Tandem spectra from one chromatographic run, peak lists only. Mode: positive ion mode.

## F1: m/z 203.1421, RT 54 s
**large, >10%** 114.052	115.066	118.067	132.083	143.072	144.084	146.061	159.096	162.970	188.071

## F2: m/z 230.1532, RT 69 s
**large, >10%** 116.071	117.078	127.930	177.048	183.112	197.939	211.023	211.110	213.939	230.157

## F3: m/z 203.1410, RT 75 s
**large, >10%** 115.056	118.068	132.081	144.081	146.062	181.911	188.072
**small, <10%** 144.046	180.997	189.081

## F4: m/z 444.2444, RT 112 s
**large, >10%** 130.053	137.079	173.125	216.139	241.086	244.131	245.131	346.074	356.199	402.121

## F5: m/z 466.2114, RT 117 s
**large, >10%** 143.077	278.199	289.197	318.131	351.206	356.121	391.012	396.997	432.507	450.206

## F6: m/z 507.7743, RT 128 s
**large, >10%** 110.070	217.121	314.172	346.157	391.207	399.716	448.241	498.769	499.270	507.775

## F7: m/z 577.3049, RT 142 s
**large, >10%** 217.134	229.159	245.133	331.159	332.162	428.216	575.286
**small, <10%** 198.126	226.120	574.041

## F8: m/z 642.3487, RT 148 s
**large, >10%** 179.118	226.121	355.170	375.188	414.143	460.937	472.244	473.245	499.217	594.961

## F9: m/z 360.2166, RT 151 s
**large, >10%** 120.077	213.123	229.155	247.132	248.135	249.088	272.861	284.062	310.123	348.899

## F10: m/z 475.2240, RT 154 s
**large, >10%** 110.073	186.128	229.156	230.164	231.161	259.090	285.102	315.187	367.218	375.192

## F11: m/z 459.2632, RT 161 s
**large, >10%** 110.075	169.132	197.127	229.155	263.141	294.182	360.194	361.202	413.034	459.260

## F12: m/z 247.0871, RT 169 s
**large, >10%** 111.014	113.026	131.038	157.056	175.066	176.068	201.081	219.092	237.102	247.088

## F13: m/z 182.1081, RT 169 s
**large, >10%** 110.050	111.013	113.027	126.044	127.043	131.038	150.022	154.078	157.055	182.108

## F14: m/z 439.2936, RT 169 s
**large, >10%** 116.070	158.021	183.149	211.145	229.159	325.228	326.213	351.888	372.040	439.293

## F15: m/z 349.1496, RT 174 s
**large, >10%** 130.067	185.116	186.120	239.871	245.952	277.122	293.017	310.988	319.133	349.151

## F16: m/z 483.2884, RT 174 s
**large, >10%** 215.140	216.144	288.135	294.176	303.168	384.070	402.472	460.284	473.235	476.833

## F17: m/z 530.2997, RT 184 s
**large, >10%** 127.091	155.081	229.157	230.157	302.148	376.231	530.306
**small, <10%** 120.081	284.143	416.510

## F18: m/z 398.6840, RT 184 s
**large, >10%** 115.057	204.092	237.119	239.095	271.129	275.128	359.163	362.178	389.675	398.684

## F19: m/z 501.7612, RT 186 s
**large, >10%** 207.135	213.087	230.114	301.190	327.204	333.321	389.118	390.198	413.455	501.768

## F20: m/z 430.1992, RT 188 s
**large, >10%** 237.116	238.097	332.131	342.045	377.658	378.191	381.157	420.868	423.193	430.199

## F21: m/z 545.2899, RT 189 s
**large, >10%** 233.078	261.130	262.030	277.092	522.233	529.879	542.283	542.775	543.290	545.292

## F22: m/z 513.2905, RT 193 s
**large, >10%** 173.131	199.145	217.135	245.114	314.192	342.184	414.227	414.723	448.233	456.269

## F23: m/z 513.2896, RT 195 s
**large, >10%** 120.083	171.152	199.145	217.135	245.117	246.120	247.121	342.187	356.147	414.721

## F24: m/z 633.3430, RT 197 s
**large, >10%** 622.848	623.355	630.328	630.843	631.346	633.343
**small, <10%** 110.071	272.171	483.094	535.258

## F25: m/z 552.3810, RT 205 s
**large, >10%** 98.060	205.869	211.147	229.156	324.227	325.235	342.238	439.287	519.265	552.382

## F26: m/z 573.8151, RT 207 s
**large, >10%** 171.148	334.099	474.748	475.249	475.745	511.809	571.827	572.248	572.314	573.817

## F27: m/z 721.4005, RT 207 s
**large, >10%** 120.071	213.123	239.150	548.247	576.325	609.324	718.882	719.230	719.401	721.395

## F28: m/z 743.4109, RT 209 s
**large, >10%** 302.161	375.219	399.143	585.861	688.433	701.915	740.405	740.900	741.396	743.406

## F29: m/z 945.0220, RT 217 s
**large, >10%** 496.306	740.156	770.293	807.122	825.710	828.284	847.472	889.553	915.677	921.989

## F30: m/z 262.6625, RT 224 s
**large, >10%** 126.028	127.034	186.107	187.095	188.106	230.093	239.157	240.159	249.222	254.160

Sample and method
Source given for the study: Homo sapiens
MS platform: maXis
Medium: BHI
Study: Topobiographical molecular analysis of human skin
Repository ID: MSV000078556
